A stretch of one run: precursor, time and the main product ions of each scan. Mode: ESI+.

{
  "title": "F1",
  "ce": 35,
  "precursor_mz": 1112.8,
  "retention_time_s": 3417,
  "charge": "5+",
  "mz": [836.7, 890.8, 1003.6, 1006.1, 1008.6, 1010.5, 1059.2, 1066.1, 1067.1, 1088.9, 1090.5, 1094.3, 1171.6, 1174.5, 1178.9, 1191.5, 1196.5, 1201.5, 1202.6, 1203.9, 1215.3, 1237.6, 1249.0, 1251.5, 1253.4, 1265.9, 1274.6, 1287.5, 1332.0, 1334.7, 1343.2, 1344.2, 1349.9, 1380.7, 1392.8, 1518.6],
  "h": [49, 24, 38, 47, 24, 57, 33, 25, 32, 27, 29, 26, 60, 66, 26, 40, 37, 100, 28, 30, 33, 45, 63, 78, 28, 37, 33, 26, 47, 63, 69, 35, 25, 86, 34, 28]
}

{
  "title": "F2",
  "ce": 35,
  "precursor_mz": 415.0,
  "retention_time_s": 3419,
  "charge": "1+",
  "mz": [321.0, 326.4, 327.0, 344.9, 395.3, 396.2, 397.0, 399.1],
  "h": [4, 7, 100, 10, 3, 6, 12, 5]
}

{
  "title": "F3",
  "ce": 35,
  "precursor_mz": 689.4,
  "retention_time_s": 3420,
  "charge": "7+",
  "mz": [553.1, 575.0, 629.4, 630.0, 646.9, 652.8, 653.6, 654.7, 664.1, 665.5, 666.8, 668.1, 668.9, 670.8, 671.6, 709.9, 712.9, 736.4, 743.5, 746.0, 748.7, 751.4, 753.0, 760.3, 762.4, 763.2, 765.9, 774.4, 775.9, 777.5, 779.5, 782.2, 787.3, 901.6, 915.8, 919.0],
  "h": [22, 40, 12, 29, 19, 17, 11, 11, 38, 12, 37, 100, 29, 76, 39, 9, 14, 11, 15, 10, 12, 36, 11, 32, 23, 13, 21, 16, 10, 30, 16, 39, 12, 18, 13, 14]
}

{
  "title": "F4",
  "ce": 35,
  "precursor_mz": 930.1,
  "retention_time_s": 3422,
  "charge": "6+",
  "mz": [758.4, 759.7, 795.0, 816.4, 845.1, 854.2, 858.8, 870.7, 878.3, 884.1, 896.4, 903.9, 907.5, 911.4, 912.5, 914.4, 953.5, 960.9, 964.7, 970.7, 973.5, 976.4, 981.5, 985.0, 998.9, 1015.2, 1018.7, 1134.1, 1138.2, 1139.2, 1144.4, 1162.2, 1182.6, 1201.1, 1205.6, 1297.5],
  "h": [63, 42, 41, 32, 27, 27, 56, 48, 30, 36, 25, 51, 52, 38, 92, 51, 44, 28, 29, 33, 48, 25, 31, 62, 60, 76, 26, 48, 60, 31, 42, 59, 33, 100, 32, 42]
}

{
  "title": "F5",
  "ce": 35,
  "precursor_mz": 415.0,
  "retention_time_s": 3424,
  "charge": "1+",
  "mz": [301.0, 327.0, 344.6, 396.1, 397.0, 399.1],
  "h": [4, 100, 9, 7, 14, 4]
}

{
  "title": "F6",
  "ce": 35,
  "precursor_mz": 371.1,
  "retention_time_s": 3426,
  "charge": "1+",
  "mz": [111.1, 129.1, 147.0, 259.0, 277.1, 282.1, 283.2, 311.2, 325.2, 330.0, 334.8, 352.1, 353.2, 355.1],
  "h": [3, 6, 4, 9, 8, 9, 8, 3, 3, 8, 4, 9, 48, 100]
}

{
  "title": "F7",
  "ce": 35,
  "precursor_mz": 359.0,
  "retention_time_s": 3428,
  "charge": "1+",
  "mz": [267.9, 269.0, 270.1, 271.2, 315.0, 317.8, 323.0, 327.1, 330.7, 339.1, 340.4, 341.1],
  "h": [3, 13, 25, 4, 4, 6, 5, 7, 3, 6, 14, 100]
}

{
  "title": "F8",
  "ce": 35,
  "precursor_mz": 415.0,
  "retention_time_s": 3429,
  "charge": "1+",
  "mz": [301.1, 321.2, 327.0, 344.6, 396.3, 397.1, 399.1],
  "h": [4, 4, 100, 14, 6, 13, 4]
}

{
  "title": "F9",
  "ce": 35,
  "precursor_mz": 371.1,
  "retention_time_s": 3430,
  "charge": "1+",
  "mz": [129.1, 147.1, 257.1, 259.0, 277.1, 282.2, 283.1, 327.1, 329.5, 335.0, 342.9, 352.4, 353.1, 355.1],
  "h": [5, 8, 4, 7, 6, 8, 8, 4, 6, 7, 3, 11, 33, 100]
}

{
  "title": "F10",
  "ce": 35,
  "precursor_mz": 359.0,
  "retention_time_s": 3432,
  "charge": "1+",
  "mz": [267.9, 269.1, 270.1, 271.0, 287.2, 314.2, 318.1, 323.1, 327.1, 330.4, 331.2, 339.0, 340.4, 341.2, 343.1],
  "h": [6, 12, 15, 7, 4, 4, 5, 6, 11, 3, 4, 5, 23, 100, 5]
}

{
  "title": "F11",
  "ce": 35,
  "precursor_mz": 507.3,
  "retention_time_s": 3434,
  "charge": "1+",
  "mz": [183.0, 229.1, 255.2, 282.4, 283.1, 284.3, 285.0, 333.3, 371.2, 392.2, 393.1, 395.2, 402.4, 412.5, 413.1, 417.2, 418.3, 434.0, 442.9, 446.5, 448.0, 449.3, 450.3, 451.2, 460.2, 461.1, 463.1, 465.0, 465.9, 469.0, 471.1, 479.3, 487.3, 488.2, 489.0, 490.2],
  "h": [5, 10, 71, 5, 6, 5, 11, 4, 18, 6, 26, 6, 5, 5, 16, 8, 5, 5, 4, 4, 18, 9, 32, 100, 5, 8, 10, 4, 8, 6, 11, 4, 7, 14, 74, 14]
}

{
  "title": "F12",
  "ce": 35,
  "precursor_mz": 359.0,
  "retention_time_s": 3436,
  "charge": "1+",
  "mz": [264.9, 268.0, 269.1, 270.1, 270.9, 288.0, 299.1, 327.1, 339.2, 341.0, 341.9, 342.9, 359.1],
  "h": [5, 4, 11, 23, 6, 3, 5, 11, 6, 100, 4, 4, 4]
}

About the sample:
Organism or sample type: Homo sapiens
MS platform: Thermo LTQ XL
Study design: In-gel proteomic characterization of pooled exercise-induced sweat to deepen coverage of the sweat protein content. Pooled sweat was separated on two SDS-PAGE gels with different loading (peptide-based vs protein-based), and gel slices were analysed.
Material: sweat
Treatment: exercise on treadmill
Method: gel loaded with 2ug_Protein
Fraction: gel slice S
Study: The in-gel proteomic characterization of exercise-induced sweat - (part III)
